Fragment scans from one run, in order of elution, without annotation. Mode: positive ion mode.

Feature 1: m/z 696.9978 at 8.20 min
Mz = [115.077, 117.090, 157.122, 175.136, 176.132, 186.124, 197.112, 206.137, 231.155, 233.176, 234.182, 246.145, 291.218, 309.229, 313.199, 331.216, 336.141, 371.248, 389.251, 390.260, 403.106, 447.292, 448.297, 487.321, 503.320, 505.332, 506.337, 561.361, 562.360, 563.375, 564.382, 621.422, 679.467, 693.457, 694.461, 695.457];
int = [23, 68, 25, 38, 21, 19, 20, 13, 13, 67, 16, 16, 28, 15, 40, 32, 39, 19, 100, 14, 23, 83, 20, 17, 32, 64, 17, 20, 14, 78, 20, 51, 36, 21, 24, 14];

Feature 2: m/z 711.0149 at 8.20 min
Mz = [115.073, 117.092, 175.131, 181.121, 197.117, 215.179, 233.173, 234.181, 260.164, 261.170, 305.159, 306.169, 307.171, 310.161, 313.199, 324.176, 325.178, 331.207, 366.194, 379.221, 389.201, 389.252, 421.256, 426.246, 439.356, 440.348, 445.284, 447.290, 505.331, 509.359, 563.369, 621.417, 650.490, 654.462, 708.542, 709.453];
int = [15, 32, 43, 12, 12, 13, 25, 13, 40, 13, 26, 100, 21, 12, 14, 38, 15, 20, 21, 11, 24, 30, 19, 17, 18, 13, 12, 31, 15, 13, 21, 13, 12, 14, 14, 16];

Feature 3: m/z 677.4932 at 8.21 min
Mz = [115.077, 117.090, 151.076, 157.121, 175.134, 195.099, 218.152, 219.169, 233.174, 243.199, 246.151, 251.185, 264.159, 292.154, 293.157, 309.231, 310.163, 362.153, 363.235, 367.262, 383.230, 390.239, 391.241, 397.130, 406.180, 422.252, 425.308, 439.286, 502.362, 505.275, 568.424, 569.424, 617.389, 674.455, 675.306, 675.460];
int = [17, 20, 8, 27, 39, 10, 11, 8, 17, 10, 13, 9, 15, 100, 25, 9, 25, 13, 8, 9, 9, 32, 12, 8, 11, 9, 8, 9, 9, 9, 9, 19, 11, 98, 17, 84];

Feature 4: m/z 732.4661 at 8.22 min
Mz = [232.169, 233.152, 242.153, 244.165, 260.165, 261.167, 262.172, 270.150, 278.180, 279.158, 288.162, 293.104, 306.168, 307.174, 308.177, 311.146, 324.179, 325.185, 336.185, 366.184, 384.193, 388.174, 391.209, 486.279, 500.297, 560.313, 561.328, 612.422, 620.336, 621.340, 671.458, 672.444, 673.446, 674.453, 676.446, 732.465];
int = [2, 4, 2, 1, 22, 4, 1, 2, 2, 3, 8, 2, 41, 6, 2, 2, 11, 3, 2, 3, 2, 2, 2, 2, 3, 7, 3, 5, 5, 2, 3, 23, 9, 3, 1, 100];

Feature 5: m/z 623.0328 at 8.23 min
Mz = [207.138, 234.149, 235.150, 262.144, 269.939, 274.935, 280.154, 281.158, 287.945, 289.944, 290.928, 291.936, 329.959, 331.954, 349.965, 351.963, 373.964, 391.973, 393.971, 395.965, 411.982, 413.977, 415.975, 455.989, 457.980, 475.995, 476.998, 477.989, 478.989, 496.000, 540.006, 541.009, 558.017, 559.018, 602.020, 623.032];
int = [9, 29, 5, 9, 4, 5, 35, 4, 7, 6, 4, 4, 4, 12, 3, 9, 4, 5, 26, 5, 4, 13, 14, 23, 6, 26, 4, 43, 8, 3, 100, 14, 35, 4, 5, 99];

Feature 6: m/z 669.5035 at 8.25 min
Mz = [119.087, 121.102, 123.044, 132.100, 157.091, 182.080, 189.122, 189.164, 193.080, 216.136, 234.149, 235.146, 243.131, 252.161, 262.142, 279.129, 280.155, 281.157, 283.068, 293.163, 303.125, 307.200, 308.189, 326.159, 336.188, 366.187, 391.271, 409.283, 438.282, 445.364, 451.315, 573.489, 622.036, 623.026, 666.468, 667.419];
int = [6, 6, 5, 7, 8, 6, 5, 9, 5, 7, 69, 15, 7, 6, 44, 7, 100, 25, 5, 5, 6, 12, 5, 7, 6, 9, 8, 12, 8, 5, 6, 6, 25, 6, 5, 10];

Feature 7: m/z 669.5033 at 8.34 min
Mz = [131.087, 132.101, 216.136, 234.148, 235.136, 236.125, 244.133, 246.150, 251.174, 253.138, 254.132, 255.143, 262.140, 269.149, 273.192, 278.135, 280.152, 281.158, 290.139, 298.162, 299.168, 322.165, 335.194, 336.140, 336.191, 391.255, 396.276, 409.273, 463.302, 464.305, 465.331, 539.420, 568.409, 599.427, 622.033, 669.506];
int = [14, 44, 21, 19, 28, 14, 10, 27, 10, 11, 24, 9, 26, 9, 10, 10, 100, 23, 15, 54, 17, 12, 68, 15, 15, 11, 10, 14, 11, 10, 17, 13, 13, 19, 30, 11];

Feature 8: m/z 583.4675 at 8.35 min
Mz = [97.067, 132.098, 136.114, 145.099, 148.107, 163.109, 173.093, 175.147, 179.071, 180.138, 181.124, 190.122, 191.131, 192.114, 205.124, 205.149, 206.117, 208.133, 209.118, 218.120, 234.114, 236.127, 237.132, 238.107, 239.106, 252.126, 253.135, 254.138, 255.144, 256.120, 366.261, 368.236, 435.224, 457.369, 458.362, 537.420];
int = [4, 3, 3, 3, 3, 14, 3, 3, 3, 3, 9, 27, 6, 3, 3, 3, 4, 19, 10, 10, 3, 100, 9, 50, 7, 16, 4, 57, 7, 9, 3, 3, 3, 5, 5, 3];

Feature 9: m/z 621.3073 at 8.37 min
Mz = [245.937, 269.942, 274.931, 287.948, 289.190, 289.940, 290.925, 291.935, 311.946, 317.184, 329.960, 331.953, 333.946, 335.194, 351.959, 352.945, 353.953, 373.965, 393.970, 395.965, 413.977, 414.959, 415.973, 455.987, 457.984, 475.993, 476.997, 477.988, 478.994, 540.005, 541.006, 558.014, 559.022, 561.290, 562.286, 621.307];
int = [3, 4, 5, 3, 9, 6, 4, 3, 3, 4, 4, 12, 4, 10, 9, 4, 4, 5, 20, 6, 16, 4, 14, 20, 5, 20, 4, 33, 5, 100, 13, 35, 4, 8, 4, 22];

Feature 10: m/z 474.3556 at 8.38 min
Mz = [106.047, 141.065, 141.088, 144.087, 147.117, 151.076, 153.053, 155.068, 169.051, 169.087, 183.068, 187.075, 207.098, 215.068, 232.098, 250.104, 362.231, 363.236, 364.229, 472.335, 474.356];
int = [1, 1, 2, 1, 1, 2, 1, 1, 1, 1, 1, 1, 1, 2, 1, 5, 37, 7, 1, 1, 100];

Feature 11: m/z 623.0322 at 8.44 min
Mz = [204.974, 288.931, 289.942, 291.940, 331.954, 333.947, 335.197, 351.962, 353.956, 373.967, 391.974, 393.971, 395.971, 413.979, 415.973, 453.335, 455.988, 457.982, 475.996, 477.989, 478.997, 540.007, 541.009, 558.016, 559.021, 561.285, 562.291, 621.305, 623.034];
int = [5, 4, 7, 3, 10, 5, 10, 13, 4, 4, 4, 24, 5, 16, 16, 6, 22, 5, 21, 41, 4, 99, 14, 34, 5, 23, 10, 24, 100];

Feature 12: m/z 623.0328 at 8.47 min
Mz = [125.989, 247.928, 269.934, 274.935, 278.139, 287.947, 289.942, 291.938, 292.924, 311.948, 329.956, 331.956, 333.950, 349.964, 351.959, 352.941, 353.952, 393.969, 413.975, 415.970, 416.962, 455.986, 457.987, 475.992, 477.989, 496.005, 510.308, 540.006, 541.007, 558.016, 559.019, 623.031];
int = [3, 4, 5, 3, 6, 4, 7, 4, 5, 6, 3, 13, 6, 4, 9, 3, 5, 22, 13, 15, 4, 17, 5, 29, 36, 4, 5, 100, 10, 31, 6, 98];

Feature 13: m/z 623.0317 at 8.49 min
Mz = [234.148, 278.137, 287.944, 289.944, 329.958, 331.954, 333.950, 338.159, 351.961, 352.942, 353.954, 373.965, 391.976, 393.971, 395.967, 398.181, 411.976, 413.978, 415.971, 450.284, 455.987, 457.982, 475.994, 477.990, 478.988, 510.305, 540.006, 541.006, 558.016, 559.024, 623.032];
int = [5, 11, 4, 6, 4, 9, 6, 4, 10, 4, 4, 4, 4, 22, 4, 5, 4, 12, 12, 4, 16, 5, 22, 37, 5, 9, 99, 13, 36, 4, 100];

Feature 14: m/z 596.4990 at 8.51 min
Mz = [175.150, 179.116, 180.102, 180.122, 191.128, 197.128, 210.073, 225.123, 226.120, 227.130, 243.134, 244.137, 270.098, 292.228, 309.253, 327.189, 337.249, 338.249, 355.257, 356.262, 357.264, 382.218, 391.278, 393.316, 421.306, 423.358, 439.314, 440.323, 467.385, 468.385, 469.383, 551.442, 552.443, 593.441, 594.278, 594.443];
int = [5, 28, 5, 4, 3, 13, 6, 100, 8, 4, 28, 6, 5, 5, 30, 5, 62, 8, 70, 14, 8, 4, 6, 6, 5, 4, 24, 13, 52, 18, 4, 71, 26, 5, 6, 4];

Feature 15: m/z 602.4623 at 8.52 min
Mz = [137.101, 138.090, 149.098, 151.076, 165.093, 169.048, 177.054, 177.090, 179.072, 189.126, 195.066, 197.081, 201.122, 210.138, 213.075, 217.122, 219.141, 221.045, 223.060, 235.131, 237.110, 239.058, 241.069, 242.068, 245.113, 251.126, 258.147, 263.133, 276.160, 297.134, 322.165, 336.177, 364.177, 411.368, 434.287, 494.313];
int = [9, 13, 8, 9, 8, 19, 8, 12, 10, 10, 18, 21, 7, 7, 10, 43, 8, 27, 26, 42, 10, 14, 36, 11, 7, 9, 58, 7, 100, 15, 46, 28, 18, 13, 38, 16];

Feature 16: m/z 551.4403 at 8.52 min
Mz = [98.097, 105.071, 109.105, 133.104, 151.122, 152.121, 159.116, 163.112, 165.052, 171.117, 179.119, 185.128, 197.130, 198.136, 225.124, 226.125, 227.123, 243.136, 244.138, 264.126, 271.200, 278.136, 281.183, 298.344, 309.250, 310.258, 321.127, 337.249, 338.252, 355.255, 356.264, 439.314, 467.386, 468.378, 511.296, 551.441];
int = [4, 6, 5, 11, 13, 4, 6, 9, 5, 5, 22, 7, 43, 8, 100, 11, 6, 37, 8, 7, 5, 7, 4, 7, 14, 9, 6, 40, 6, 61, 16, 10, 37, 10, 8, 12];

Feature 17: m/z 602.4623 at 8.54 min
Mz = [109.104, 141.053, 149.062, 149.097, 151.075, 171.116, 179.034, 190.121, 195.063, 197.085, 207.136, 217.120, 221.045, 223.059, 230.156, 234.150, 235.135, 239.056, 241.070, 245.117, 248.133, 258.147, 276.159, 294.163, 295.117, 297.132, 304.155, 322.164, 336.180, 364.181, 382.194, 434.289, 448.305, 494.309, 599.427, 602.463];
int = [6, 6, 6, 13, 5, 8, 6, 8, 13, 9, 6, 32, 33, 6, 5, 9, 22, 10, 13, 7, 5, 69, 100, 6, 8, 5, 6, 30, 36, 10, 7, 38, 12, 10, 5, 48];

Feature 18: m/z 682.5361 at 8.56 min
Mz = [205.133, 223.144, 224.146, 251.139, 265.155, 269.151, 270.152, 307.203, 311.160, 335.196, 335.268, 336.201, 353.207, 354.210, 355.092, 363.263, 364.265, 381.275, 382.277, 395.289, 423.285, 424.288, 441.295, 465.332, 466.335, 477.318, 525.354, 553.421, 554.424, 577.458, 578.459, 579.461, 637.480, 638.481, 679.452, 680.444];
int = [8, 72, 8, 38, 11, 56, 10, 14, 34, 29, 11, 9, 60, 11, 8, 49, 11, 100, 22, 15, 97, 23, 34, 73, 20, 12, 26, 32, 11, 89, 39, 8, 41, 20, 9, 8];

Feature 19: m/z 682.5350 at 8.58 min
Mz = [195.099, 205.133, 223.144, 224.144, 239.091, 251.140, 252.125, 257.103, 269.150, 270.150, 307.200, 311.162, 312.166, 335.197, 335.269, 336.198, 353.207, 354.214, 363.264, 364.268, 381.275, 382.276, 423.286, 424.288, 441.297, 465.333, 466.336, 525.350, 553.419, 577.458, 578.461, 579.468, 637.479, 638.479, 679.443, 680.447];
int = [9, 12, 72, 10, 21, 24, 10, 11, 60, 8, 13, 15, 7, 36, 11, 6, 66, 12, 27, 8, 61, 13, 43, 8, 10, 90, 18, 12, 20, 100, 42, 6, 30, 7, 23, 17];

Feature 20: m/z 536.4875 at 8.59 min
Mz = [107.087, 112.043, 123.085, 133.085, 135.121, 141.059, 151.088, 163.147, 165.091, 176.136, 189.163, 205.083, 225.045, 226.250, 239.147, 240.153, 243.106, 245.213, 250.254, 251.255, 252.121, 262.253, 263.173, 263.255, 265.184, 280.260, 282.275, 283.279, 321.259, 377.313, 426.823, 473.364, 491.440, 495.351, 496.351, 533.435];
int = [8, 11, 9, 12, 7, 7, 9, 10, 11, 8, 9, 8, 7, 7, 20, 15, 7, 7, 28, 10, 9, 100, 12, 14, 8, 13, 20, 12, 6, 12, 7, 6, 9, 17, 6, 8];

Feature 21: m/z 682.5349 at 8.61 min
Mz = [193.084, 208.096, 221.081, 223.143, 224.147, 239.091, 240.096, 249.076, 251.138, 252.135, 257.102, 269.148, 270.152, 279.133, 281.099, 307.201, 313.164, 335.196, 335.266, 336.200, 353.207, 354.212, 381.274, 391.260, 392.263, 465.333, 466.336, 467.339, 521.390, 577.459, 578.459, 579.464, 619.417, 620.423, 679.442, 680.439];
int = [18, 6, 11, 61, 10, 60, 12, 8, 7, 6, 27, 53, 9, 14, 7, 12, 6, 41, 10, 10, 71, 29, 33, 40, 9, 75, 20, 6, 6, 100, 27, 7, 7, 6, 36, 30];

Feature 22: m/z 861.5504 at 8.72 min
Mz = [149.059, 163.112, 205.122, 219.174, 267.122, 323.183, 365.195, 415.174, 416.177, 417.180, 471.236, 472.240, 473.244, 527.299, 528.303, 529.305, 563.226, 564.233, 581.240, 582.241, 583.361, 584.373, 619.290, 620.296, 637.300, 675.352, 676.355, 731.415, 732.417, 861.549];
int = [7, 9, 4, 8, 4, 3, 2, 100, 26, 4, 81, 25, 4, 77, 26, 5, 19, 6, 13, 4, 5, 2, 13, 4, 4, 12, 5, 8, 5, 6];

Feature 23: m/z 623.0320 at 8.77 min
Mz = [248.980, 262.112, 264.122, 269.934, 274.931, 287.948, 289.944, 291.937, 329.956, 331.950, 333.950, 349.966, 351.959, 353.956, 371.973, 373.963, 391.974, 393.970, 395.971, 411.980, 413.975, 415.971, 416.959, 455.986, 457.981, 475.995, 477.989, 478.987, 540.007, 541.009, 558.016, 623.032];
int = [3, 3, 11, 6, 3, 5, 9, 4, 4, 10, 4, 4, 9, 8, 4, 4, 3, 30, 7, 3, 13, 14, 4, 22, 6, 22, 39, 5, 100, 11, 32, 79];

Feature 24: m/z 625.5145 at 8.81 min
Mz = [163.114, 190.120, 192.136, 218.119, 220.095, 221.044, 234.112, 236.126, 239.053, 245.933, 262.108, 264.122, 265.127, 280.118, 282.134, 283.134, 289.944, 329.954, 331.949, 338.197, 393.967, 413.978, 415.971, 455.988, 475.991, 477.984, 478.988, 540.007, 541.009, 558.009, 622.029, 623.032];
int = [2, 6, 10, 4, 5, 2, 3, 6, 3, 3, 20, 37, 8, 5, 10, 2, 2, 2, 2, 3, 6, 2, 2, 4, 4, 5, 3, 16, 7, 6, 100, 37];

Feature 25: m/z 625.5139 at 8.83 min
Mz = [190.123, 192.138, 218.116, 220.097, 234.114, 236.129, 262.108, 263.113, 264.124, 265.129, 280.120, 282.136, 331.954, 338.192, 351.965, 393.972, 413.975, 415.977, 455.992, 457.986, 475.995, 477.989, 478.998, 540.008, 541.012, 558.016, 559.020, 622.032, 623.036];
int = [5, 9, 2, 3, 2, 5, 9, 2, 37, 6, 3, 11, 3, 2, 3, 6, 4, 3, 5, 2, 5, 7, 3, 21, 6, 6, 3, 100, 34];

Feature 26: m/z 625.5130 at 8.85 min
Mz = [177.169, 189.164, 190.125, 192.139, 217.159, 235.169, 236.129, 262.107, 264.123, 271.210, 282.136, 331.954, 351.964, 393.970, 415.970, 455.988, 475.998, 477.992, 540.007, 541.008, 558.016, 622.031, 623.036];
int = [2, 6, 4, 5, 4, 2, 3, 6, 17, 3, 7, 4, 2, 3, 2, 4, 5, 7, 19, 4, 6, 100, 36];

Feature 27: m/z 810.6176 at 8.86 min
Mz = [233.176, 259.143, 277.156, 305.150, 306.142, 323.159, 333.219, 361.214, 362.156, 379.224, 380.177, 393.238, 417.272, 421.237, 435.285, 436.289, 439.240, 447.290, 449.308, 477.297, 491.350, 492.349, 505.340, 509.356, 510.363, 547.407, 551.375, 552.374, 563.380, 565.424, 593.419, 607.433, 608.435, 681.503, 705.541, 706.542];
int = [13, 12, 27, 72, 17, 45, 16, 22, 26, 51, 17, 13, 28, 38, 65, 25, 14, 16, 12, 13, 50, 14, 19, 40, 14, 30, 52, 23, 14, 18, 26, 30, 14, 11, 100, 39];

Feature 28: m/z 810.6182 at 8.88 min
Mz = [117.091, 184.073, 277.154, 278.147, 305.150, 306.154, 323.160, 333.217, 361.213, 362.150, 379.222, 380.178, 380.226, 389.251, 417.275, 421.240, 435.283, 436.287, 439.238, 449.303, 463.288, 491.348, 505.342, 509.356, 510.357, 519.346, 523.369, 547.409, 551.371, 552.368, 565.421, 593.421, 607.427, 608.436, 705.540, 706.548];
int = [16, 16, 45, 20, 100, 26, 53, 18, 39, 18, 100, 20, 23, 20, 46, 37, 73, 26, 18, 16, 16, 79, 16, 47, 21, 16, 20, 23, 55, 25, 29, 34, 37, 20, 82, 32];

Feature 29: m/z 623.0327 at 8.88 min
Mz = [125.991, 190.120, 234.111, 262.105, 264.122, 274.931, 282.131, 287.948, 289.942, 290.931, 291.939, 292.187, 329.953, 331.953, 333.945, 351.962, 352.944, 353.952, 373.966, 393.970, 394.970, 395.966, 413.976, 414.968, 415.974, 455.986, 457.984, 475.994, 477.990, 478.980, 540.007, 541.003, 558.015, 559.020, 602.023, 623.029];
int = [7, 4, 4, 8, 5, 5, 7, 6, 8, 4, 7, 6, 6, 13, 4, 11, 4, 6, 5, 25, 4, 6, 14, 5, 17, 31, 9, 24, 49, 4, 96, 9, 32, 4, 4, 100];

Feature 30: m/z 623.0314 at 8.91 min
Mz = [125.992, 269.935, 270.004, 282.132, 287.952, 289.944, 291.939, 292.921, 309.949, 329.961, 331.955, 333.949, 349.965, 351.961, 353.955, 373.962, 391.971, 393.973, 395.965, 413.977, 414.977, 415.976, 416.961, 429.380, 430.372, 455.990, 457.984, 475.996, 477.990, 478.987, 540.008, 541.009, 558.021, 559.022, 621.431, 623.034];
int = [3, 4, 3, 4, 5, 7, 6, 3, 3, 6, 11, 5, 5, 10, 4, 4, 3, 26, 6, 10, 3, 12, 4, 3, 4, 18, 6, 20, 33, 9, 100, 14, 31, 4, 4, 80];

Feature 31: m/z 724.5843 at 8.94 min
Mz = [205.135, 233.127, 244.135, 251.138, 279.135, 280.136, 290.140, 297.149, 307.202, 325.207, 335.198, 336.145, 353.207, 354.207, 363.266, 391.258, 392.262, 393.266, 409.268, 437.339, 438.342, 465.331, 466.333, 467.338, 483.340, 484.348, 519.365, 521.393, 522.402, 549.389, 567.397, 595.466, 596.477, 679.526, 680.526, 681.543];
int = [2, 6, 3, 7, 30, 2, 2, 4, 8, 3, 3, 3, 21, 6, 3, 100, 28, 3, 7, 6, 3, 42, 17, 2, 6, 4, 5, 7, 4, 3, 10, 12, 6, 23, 10, 2];

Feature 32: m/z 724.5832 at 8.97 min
Mz = [205.131, 251.140, 279.134, 280.140, 297.143, 307.200, 335.198, 353.204, 363.263, 391.258, 392.265, 393.262, 409.267, 410.274, 437.336, 438.335, 465.329, 466.332, 483.342, 484.338, 519.364, 521.392, 522.392, 567.401, 595.465, 596.466, 679.522, 680.526];
int = [3, 6, 17, 3, 3, 3, 3, 5, 5, 100, 20, 4, 21, 4, 6, 2, 15, 4, 7, 2, 2, 28, 10, 5, 11, 6, 25, 11];

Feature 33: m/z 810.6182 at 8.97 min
Mz = [184.071, 277.157, 305.150, 306.152, 311.110, 323.160, 333.211, 362.161, 379.219, 397.236, 417.274, 418.286, 435.280, 436.294, 449.299, 463.280, 477.294, 478.303, 481.282, 491.346, 492.350, 495.302, 509.355, 510.357, 547.407, 551.364, 552.373, 593.412, 594.410, 607.434, 705.537, 706.545, 707.548, 765.561, 807.527, 808.525];
int = [8, 12, 42, 8, 7, 29, 6, 7, 34, 8, 7, 7, 23, 7, 6, 9, 26, 15, 7, 28, 6, 7, 18, 9, 8, 27, 10, 27, 10, 15, 100, 45, 10, 7, 28, 20];

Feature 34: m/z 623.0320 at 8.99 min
Mz = [125.990, 245.937, 248.983, 269.937, 287.947, 289.942, 290.925, 291.939, 292.922, 311.946, 329.955, 331.956, 333.946, 349.960, 351.959, 352.950, 353.957, 354.937, 373.966, 391.973, 393.970, 395.968, 411.980, 413.979, 415.975, 416.965, 455.987, 457.981, 475.996, 477.989, 478.989, 540.008, 541.009, 558.017, 621.427, 623.034];
int = [3, 4, 5, 5, 5, 10, 6, 5, 3, 3, 3, 12, 7, 4, 14, 3, 6, 4, 4, 4, 26, 6, 4, 23, 15, 4, 25, 9, 25, 44, 5, 100, 11, 35, 3, 83];

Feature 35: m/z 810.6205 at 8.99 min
Mz = [265.108, 277.154, 295.119, 295.168, 305.146, 306.146, 311.105, 323.158, 361.213, 379.224, 393.240, 397.226, 417.268, 435.278, 436.286, 449.288, 463.277, 463.350, 477.296, 491.353, 492.343, 509.360, 547.399, 547.428, 551.371, 552.371, 565.418, 593.411, 594.413, 607.428, 608.433, 705.538, 706.537, 707.546, 807.519, 808.522];
int = [11, 13, 12, 10, 40, 17, 13, 32, 17, 28, 16, 12, 13, 31, 16, 11, 12, 12, 18, 42, 21, 32, 15, 14, 27, 12, 11, 27, 17, 20, 12, 100, 47, 11, 37, 30];

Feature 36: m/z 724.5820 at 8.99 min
Mz = [233.129, 237.123, 251.132, 276.270, 277.270, 279.133, 311.116, 335.195, 336.201, 353.207, 354.206, 363.263, 377.244, 378.242, 391.259, 392.257, 409.272, 465.330, 466.333, 483.332, 493.395, 519.362, 521.390, 522.408, 567.388, 577.457, 595.468, 596.458, 605.442, 679.527, 680.523, 681.517, 721.492];
int = [3, 2, 2, 3, 2, 3, 3, 100, 18, 10, 3, 4, 13, 3, 10, 3, 3, 43, 14, 3, 3, 2, 5, 2, 3, 3, 11, 4, 2, 15, 7, 2, 2];

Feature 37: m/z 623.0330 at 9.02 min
Mz = [206.968, 247.934, 268.990, 269.937, 289.943, 290.927, 291.940, 311.945, 329.960, 331.954, 333.951, 351.961, 373.965, 391.984, 393.969, 395.968, 411.979, 413.979, 414.970, 415.974, 416.957, 455.987, 457.987, 475.994, 477.988, 478.987, 540.005, 541.004, 558.014, 559.015, 623.032];
int = [4, 6, 5, 4, 8, 6, 7, 4, 5, 11, 5, 9, 6, 4, 24, 4, 4, 11, 4, 13, 4, 28, 6, 26, 43, 6, 100, 14, 34, 4, 99];

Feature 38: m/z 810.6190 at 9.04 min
Mz = [193.134, 277.155, 278.158, 288.123, 293.099, 295.121, 305.148, 306.133, 311.113, 312.118, 313.126, 323.159, 324.158, 351.226, 352.225, 361.212, 379.224, 397.233, 407.292, 421.237, 422.233, 435.284, 436.289, 463.285, 481.286, 491.348, 509.354, 551.374, 575.417, 593.414, 594.413, 705.542, 706.545, 707.544, 807.522, 808.517];
int = [10, 16, 5, 4, 5, 7, 15, 15, 7, 4, 4, 25, 4, 7, 4, 7, 13, 7, 4, 11, 6, 22, 5, 10, 10, 12, 9, 4, 7, 28, 7, 100, 64, 19, 7, 7];

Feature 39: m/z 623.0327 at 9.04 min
Mz = [245.938, 269.940, 287.951, 288.938, 289.941, 290.926, 291.940, 292.924, 309.950, 331.951, 333.949, 334.947, 351.959, 353.955, 354.940, 371.965, 373.970, 393.972, 413.974, 414.966, 415.973, 416.966, 455.988, 456.995, 457.985, 475.992, 477.990, 478.992, 540.006, 541.010, 558.015, 623.030];
int = [6, 5, 4, 3, 12, 3, 5, 4, 3, 11, 5, 3, 7, 5, 3, 3, 4, 17, 13, 3, 12, 3, 18, 3, 7, 18, 34, 3, 100, 11, 33, 84];

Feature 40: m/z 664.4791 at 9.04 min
Mz = [216.137, 234.149, 235.148, 260.127, 278.139, 279.146, 288.122, 290.212, 306.136, 316.198, 324.140, 334.201, 336.219, 346.268, 372.260, 380.205, 381.214, 390.266, 396.234, 398.222, 436.265, 440.227, 441.227, 448.341, 452.284, 492.330, 493.329, 508.362, 511.331, 548.394, 552.355, 553.349, 622.014, 661.468, 662.451, 664.476];
int = [7, 14, 5, 23, 20, 8, 6, 11, 5, 8, 8, 10, 6, 7, 6, 15, 11, 5, 5, 6, 7, 29, 10, 5, 5, 15, 7, 7, 7, 5, 64, 18, 7, 5, 6, 100];

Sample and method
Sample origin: Atta texana
Instrument: maXis
Extract: dichloromethane-methanol (2:1)
Material: fungus garden
Setting: fungus garden layer D
Method: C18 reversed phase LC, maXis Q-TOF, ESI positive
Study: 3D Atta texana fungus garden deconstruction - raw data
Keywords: Atta texana, Fungus-growing Atta texana
